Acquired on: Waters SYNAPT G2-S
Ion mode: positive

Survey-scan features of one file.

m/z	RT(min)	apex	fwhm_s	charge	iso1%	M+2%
332.850	19.89	3.1e2	52	-	-	-
316.872	19.89	3.0e2	16	-	-	-
501.761	19.89	2.8e2	23	-	-	-
475.808	19.89	2.6e2	36	-	-	-
418.879	19.89	2.5e2	28	-	-	-
407.793	19.89	2.3e2	20	-	-	-
363.792	19.89	2.0e2	41	-	-	-
402.808	19.95	9.3e2	112	-	-	-
379.824	19.95	7.8e2	179	-	-	-
241.886	19.95	6.8e2	56	-	-	-
308.864	19.95	6.7e2	41	-	-	-
311.835	19.95	6.2e2	139	-	-	-
269.914	19.95	5.4e2	56	-	-	-
296.837	19.95	4.8e2	31	-	-	-
304.889	19.95	4.4e2	67	-	-	-
419.780	19.95	4.2e2	103	-	-	-
297.873	19.95	3.6e2	84	-	-	-
364.821	19.95	3.4e2	131	-	-	-
357.808	19.95	2.9e2	28	-	-	-
474.765	19.95	2.6e2	49	-	-	-
507.780	19.95	2.5e2	61	-	-	-
317.821	19.95	2.5e2	56	-	-	-
463.776	19.95	2.4e2	84	-	-	-
392.813	20.03	8.1e2	61	-	-	-
391.809	20.03	4.2e2	64	-	-	-
462.775	20.03	3.4e2	120	-	-	-
408.785	20.03	3.1e2	36	-	-	-
314.881	20.03	2.4e2	33	-	-	-
507.754	20.03	1.9e2	41	-	-	-
584.717	20.03	1.7e2	48	-	-	-
235.874	20.09	5.2e2	28	-	-	-
418.774	20.09	4.0e2	64	-	-	-
312.838	20.09	3.7e2	48	-	-	-
361.820	20.09	3.5e2	23	-	-	-
386.801	20.09	3.3e2	84	-	-	-
375.812	20.09	3.0e2	56	-	-	-
464.778	20.09	2.9e2	33	-	-	-
223.908	20.09	2.8e2	36	-	-	-
355.072	20.09	2.7e2	35	-	-	-
239.876	20.14	6.7e2	52	-	-	-
219.897	20.14	4.8e2	131	-	-	-
246.887	20.14	4.4e2	120	-	-	-
425.829	20.14	2.5e2	136	-	-	-
398.793	20.14	2.0e2	33	-	-	-
266.857	20.14	1.8e2	36	-	-	-
289.858	20.22	7.1e2	52	-	-	-
296.903	20.22	6.5e2	44	-	-	-
258.883	20.22	5.0e2	44	-	-	-
470.792	20.22	4.6e2	92	-	-	-
246.891	20.22	4.0e2	76	-	-	-
281.099	20.22	4.0e2	87	-	-	-
286.882	20.22	3.4e2	24	-	-	-
379.786	20.22	2.8e2	31	-	-	-
340.807	20.22	1.8e2	28	-	-	-
239.878	20.28	5.9e2	48	-	-	-
291.857	20.28	4.2e2	143	-	-	-
295.875	20.28	4.1e2	48	-	-	-
251.901	20.28	3.9e2	131	-	-	-
336.859	20.28	3.6e2	41	-	-	-
256.928	20.28	3.6e2	20	-	-	-
477.777	20.28	3.2e2	84	-	-	-
371.829	20.28	2.8e2	28	-	-	-
311.855	20.28	2.6e2	20	-	-	-
318.849	20.28	2.6e2	67	-	-	-
327.833	20.28	2.5e2	28	-	-	-
229.139	20.28	2.4e2	33	-	-	-
191.917	20.28	2.2e2	31	-	-	-
265.879	20.28	1.8e2	36	-	-	-
367.832	20.36	1.2e3	176	-	-	-
324.832	20.36	7.3e2	13	-	-	-
334.825	20.36	5.5e2	36	-	-	-
411.794	20.36	3.5e2	76	-	-	-
474.770	20.36	3.5e2	76	-	-	-
429.769	20.36	2.9e2	28	-	-	-
373.817	20.36	2.7e2	79	-	-	-
396.784	20.36	2.3e2	48	-	-	-
341.829	20.36	2.3e2	41	-	-	-
315.844	20.36	2.3e2	48	-	-	-
347.850	20.42	8.2e2	28	-	-	-
414.837	20.42	3.5e2	51	-	-	-
405.849	20.42	3.2e2	84	-	-	-
394.819	20.42	2.9e2	39	-	-	-
321.882	20.42	2.7e2	36	-	-	-
349.816	20.42	2.5e2	72	-	-	-
363.821	20.42	2.5e2	44	-	-	-
242.921	20.42	2.4e2	23	-	-	-
454.787	20.50	4.5e2	31	-	-	-
427.796	20.50	3.3e2	39	-	-	-
461.774	20.50	2.6e2	51	-	-	-
358.812	20.50	1.6e2	33	-	-	-
437.817	20.55	4.8e2	43	-	-	-
192.938	20.55	4.7e2	52	-	-	-
217.893	20.55	3.7e2	20	-	-	-
219.861	20.55	3.6e2	67	-	-	-
401.774	20.55	3.5e2	59	-	-	-
336.867	20.55	3.3e2	39	-	-	-
424.897	20.55	2.4e2	28	-	-	-
188.901	20.55	2.1e2	36	-	-	-
348.889	20.61	3.6e2	56	-	-	-
242.885	20.61	3.5e2	44	-	-	-
280.864	20.61	3.3e2	67	-	-	-
170.979	20.61	3.0e2	64	-	-	-
270.911	20.69	5.4e2	36	-	-	-
318.854	20.69	5.2e2	89	-	-	-
424.792	20.69	4.5e2	79	-	-	-
439.792	20.69	4.5e2	84	-	-	-
417.810	20.69	3.5e2	89	-	-	-
417.780	20.69	3.2e2	71	-	-	-
393.822	20.69	3.1e2	44	-	-	-
363.817	20.69	2.5e2	67	-	-	-
262.861	20.75	8.3e2	56	-	-	-
269.873	20.75	6.7e2	131	-	-	-
295.838	20.75	6.0e2	44	-	-	-
273.889	20.75	3.3e2	152	-	-	-
168.926	20.75	3.3e2	41	-	-	-
225.912	20.75	3.0e2	84	-	-	-
453.789	20.75	2.9e2	36	-	-	-
236.906	20.75	2.3e2	25	-	-	-
309.935	20.82	6.7e2	63	-	-	-
447.808	20.82	4.3e2	80	-	-	-
335.832	20.82	2.2e2	36	-	-	-
296.906	20.88	6.8e2	148	-	-	-
276.908	20.88	3.6e2	48	-	-	-
248.880	20.88	3.4e2	31	-	-	-
464.776	20.88	3.4e2	48	-	-	-
534.739	20.88	2.5e2	51	-	-	-
353.832	20.88	2.4e2	84	-	-	-
179.989	20.88	2.2e2	48	-	-	-
239.890	20.88	2.1e2	31	-	-	-
177.902	20.88	2.0e2	64	-	-	-
379.827	20.96	5.9e2	28	-	-	-
414.265	20.96	5.9e2	52	-	-	-
234.861	20.96	4.9e2	40	-	-	-
380.827	20.96	3.8e2	51	-	-	-
434.779	20.96	3.7e2	95	-	-	-
369.799	20.96	2.5e2	123	-	-	-
438.825	20.96	2.5e2	16	-	-	-
343.834	20.96	2.4e2	79	-	-	-
281.861	21.02	3.9e2	59	-	-	-
309.940	21.02	3.7e2	28	-	-	-
325.841	21.02	3.6e2	48	-	-	-
362.927	21.02	3.6e2	28	-	-	-
348.884	21.02	3.5e2	51	-	-	-
418.774	21.02	3.5e2	95	-	-	-
409.791	21.02	3.0e2	59	-	-	-
222.960	21.02	2.9e2	56	-	-	-
291.866	21.02	2.7e2	31	-	-	-
363.789	21.02	2.5e2	36	-	-	-
302.817	21.02	2.2e2	33	-	-	-
228.933	21.02	2.2e2	23	-	-	-
214.919	21.07	1.2e3	41	-	-	-
267.876	21.07	8.7e2	92	-	-	-
140.959	21.07	6.2e2	71	-	-	-
314.881	21.07	5.7e2	72	-	-	-
257.145	21.07	5.2e2	36	-	-	-
324.828	21.07	4.5e2	44	-	-	-
270.915	21.07	4.1e2	69	-	-	-
242.880	21.07	3.8e2	44	-	-	-
441.791	21.07	2.9e2	100	-	-	-
397.789	21.07	2.7e2	48	-	-	-
237.937	21.07	2.1e2	64	-	-	-
230.930	21.07	2.1e2	33	-	-	-
230.889	21.15	9.0e2	33	-	-	-
234.901	21.15	5.6e2	64	-	-	-
347.816	21.15	5.3e2	36	-	-	-
245.896	21.15	5.0e2	56	-	-	-
469.790	21.15	4.8e2	64	-	-	-
193.931	21.15	4.2e2	115	-	-	-
340.837	21.15	4.1e2	40	-	-	-
492.782	21.15	3.7e2	36	-	-	-
400.802	21.15	2.2e2	40	-	-	-
420.780	21.15	1.7e2	25	-	-	-
345.849	21.21	4.8e2	59	-	-	-
357.809	21.21	4.0e2	59	-	-	-
260.887	21.21	3.9e2	112	-	-	-
244.912	21.21	3.8e2	40	-	-	-
464.746	21.21	3.3e2	89	-	-	-
394.785	21.21	2.7e2	28	-	-	-
319.818	21.21	2.4e2	84	-	-	-
407.789	21.29	4.7e2	116	-	-	-
317.820	21.29	4.7e2	76	-	-	-
157.897	21.29	4.5e2	172	-	-	-
226.901	21.29	4.1e2	64	-	-	-
243.886	21.29	3.7e2	48	-	-	-
262.922	21.29	3.7e2	156	-	-	-
263.871	21.29	3.7e2	48	-	-	-
453.782	21.29	3.4e2	61	-	-	-
217.895	21.29	3.1e2	25	-	-	-
430.912	21.29	3.0e2	89	-	-	-
350.826	21.29	2.7e2	31	-	-	-
170.928	21.29	2.4e2	131	-	-	-
398.830	21.29	2.1e2	43	-	-	-
367.829	21.35	7.4e2	187	-	-	-
275.892	21.35	6.1e2	25	-	-	-
262.857	21.35	6.0e2	40	-	-	-
170.977	21.35	4.2e2	61	-	-	-
391.817	21.35	4.0e2	28	-	-	-
266.914	21.35	3.5e2	104	-	-	-
169.934	21.35	3.4e2	40	-	-	-
270.904	21.35	3.1e2	52	-	-	-
